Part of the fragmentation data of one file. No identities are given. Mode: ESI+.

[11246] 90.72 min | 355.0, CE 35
<pre>
267.0   35
269.0   12
284.4   24
285.0   100
294.2   11
295.1   15
311.0   13
313.6   13
336.3   16
337.1   20
339.2   7
344.7   15
345.7   9
354.7   38
</pre>

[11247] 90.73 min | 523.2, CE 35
<pre>
396.1   22
408.9   33
447.3   24
458.5   36
462.8   29
479.0   24
479.9   34
504.5   77
505.5   100
506.5   70
509.2   22
511.9   31
513.8   55
517.3   24
</pre>

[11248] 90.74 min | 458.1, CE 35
<pre>
304.1   29
321.9   26
376.8   36
398.2   80
414.8   80
415.7   31
417.3   52
419.3   38
439.6   96
440.4   61
444.6   100
446.6   34
450.4   28
457.8   93
</pre>

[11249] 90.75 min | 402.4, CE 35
<pre>
260.1   38
274.3   62
322.2   48
328.1   56
331.5   50
342.4   39
358.2   45
359.2   48
360.2   63
376.5   53
384.4   100
385.2   91
386.1   41
399.3   50
</pre>

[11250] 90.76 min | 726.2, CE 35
<pre>
575.6   49
604.3   56
605.2   53
615.8   69
633.8   63
666.4   49
706.8   41
707.7   76
708.5   50
710.3   91
712.4   78
713.9   100
714.7   56
717.1   97
</pre>

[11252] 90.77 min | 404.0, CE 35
<pre>
281.3   1
385.2   3
387.1   100
</pre>

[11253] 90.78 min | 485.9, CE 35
<pre>
192.0   18
198.1   69
302.2   17
303.1   29
319.4   21
366.1   41
395.8   17
411.9   20
425.2   100
440.3   29
442.8   42
467.3   63
468.2   42
471.1   26
</pre>

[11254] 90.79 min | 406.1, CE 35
<pre>
286.3   4
322.5   1
331.5   4
332.3   2
333.9   1
346.0   18
348.7   1
364.0   3
365.2   1
381.9   1
387.6   24
388.2   100
389.1   2
396.7   3
</pre>

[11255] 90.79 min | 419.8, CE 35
<pre>
333.7   18
345.1   52
347.2   28
348.0   16
356.7   22
359.3   30
362.1   16
375.6   31
377.5   16
395.3   26
401.3   100
402.3   30
404.3   17
411.1   16
</pre>

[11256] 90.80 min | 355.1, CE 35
<pre>
267.1   31
269.0   6
284.9   100
295.0   8
310.9   9
312.0   6
313.9   5
328.7   6
331.8   11
337.1   15
339.0   5
345.0   5
345.9   6
355.0   19
</pre>

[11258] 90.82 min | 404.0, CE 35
<pre>
281.1   1
385.2   4
387.2   100
</pre>

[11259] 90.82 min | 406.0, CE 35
<pre>
286.1   2
345.1   1
346.1   9
388.1   100
396.6   1
</pre>

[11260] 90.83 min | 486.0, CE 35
<pre>
168.1   19
191.8   22
198.1   66
234.0   33
318.1   22
320.1   42
365.9   84
425.2   100
441.6   20
442.7   26
443.6   20
467.3   37
468.4   22
476.7   21
</pre>

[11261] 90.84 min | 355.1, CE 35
<pre>
267.0   31
269.1   6
284.3   7
284.9   100
311.0   11
313.0   6
314.0   7
328.8   6
331.3   6
331.9   8
337.0   13
339.3   5
351.8   6
354.8   17
</pre>

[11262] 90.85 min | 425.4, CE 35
<pre>
267.2   3
271.1   8
289.2   100
305.1   4
334.8   3
365.0   5
381.8   13
383.9   3
396.8   4
399.7   7
401.7   5
407.2   41
408.2   4
422.4   3
</pre>

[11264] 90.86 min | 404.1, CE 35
<pre>
281.2   1
387.2   100
</pre>

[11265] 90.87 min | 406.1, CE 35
<pre>
286.1   5
316.0   1
331.6   3
346.0   21
362.3   1
364.1   1
381.9   1
382.9   1
387.5   15
388.1   100
389.2   4
406.0   1
</pre>

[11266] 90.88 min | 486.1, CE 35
<pre>
192.1   24
198.0   80
200.0   30
234.0   60
246.0   24
260.0   52
290.1   29
302.1   30
320.2   31
366.0   100
425.2   81
457.6   29
467.4   27
468.2   27
</pre>

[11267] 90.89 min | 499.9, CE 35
<pre>
373.1   100
379.0   4
380.1   13
409.1   4
424.9   5
427.7   4
439.1   13
440.1   17
456.7   7
457.5   5
481.4   30
482.4   6
490.4   8
500.0   6
</pre>

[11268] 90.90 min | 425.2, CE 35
<pre>
249.0   5
266.9   7
271.2   8
289.1   100
305.2   5
311.1   5
334.8   11
350.8   7
364.1   5
381.8   18
399.6   8
406.6   9
407.2   35
409.9   5
</pre>

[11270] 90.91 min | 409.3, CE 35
<pre>
280.0   6
288.1   8
289.2   100
294.3   3
319.0   8
334.2   9
335.3   4
347.6   4
348.4   9
349.2   7
365.3   3
385.8   4
390.3   7
391.2   10
</pre>

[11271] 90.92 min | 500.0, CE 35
<pre>
319.9   3
338.3   3
373.0   100
379.9   14
388.7   4
409.5   7
428.3   4
437.1   6
439.3   13
440.2   12
458.2   7
481.3   17
482.1   7
490.6   9
</pre>

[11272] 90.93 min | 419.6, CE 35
<pre>
330.1   47
340.9   27
355.4   40
359.0   42
363.1   46
368.0   38
376.1   31
377.7   48
378.7   27
395.9   37
401.2   100
402.1   30
403.5   38
419.9   33
</pre>

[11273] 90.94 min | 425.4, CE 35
<pre>
249.1   4
267.2   4
271.2   8
289.0   100
305.2   7
307.2   4
334.8   6
349.1   4
363.4   3
365.1   12
381.4   18
399.7   6
407.2   35
425.0   4
</pre>

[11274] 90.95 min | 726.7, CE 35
<pre>
575.4   58
606.1   43
615.6   58
616.5   60
634.1   53
654.6   39
681.9   44
683.4   54
708.5   94
709.6   47
710.7   73
713.3   90
714.2   100
717.3   88
</pre>

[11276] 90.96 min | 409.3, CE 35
<pre>
280.1   3
289.1   100
290.2   6
294.2   5
318.9   6
334.1   4
334.9   5
348.2   8
349.1   9
351.1   4
365.5   4
390.2   5
391.1   7
392.3   4
</pre>

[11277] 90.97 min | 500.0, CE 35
<pre>
229.9   3
259.9   4
373.0   100
379.5   7
380.2   17
425.5   4
439.1   8
440.2   21
458.2   4
481.4   24
482.3   13
488.2   3
490.4   5
499.8   7
</pre>

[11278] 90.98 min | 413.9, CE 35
<pre>
293.1   36
301.2   59
325.7   15
353.4   69
358.1   26
369.2   27
370.1   16
370.9   18
385.4   21
387.9   20
395.1   100
396.4   61
404.3   29
414.3   20
</pre>

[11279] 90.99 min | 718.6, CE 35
<pre>
353.1   37
450.4   18
460.4   25
467.2   40
468.3   41
485.3   39
575.4   65
625.9   100
629.6   18
654.3   20
699.3   33
702.4   23
705.5   19
706.9   21
</pre>

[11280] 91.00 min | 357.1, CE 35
<pre>
235.9   22
269.0   26
284.9   24
285.9   27
287.0   100
296.7   37
312.9   22
316.0   23
318.8   29
332.0   23
339.1   67
345.1   44
354.1   38
357.0   95
</pre>
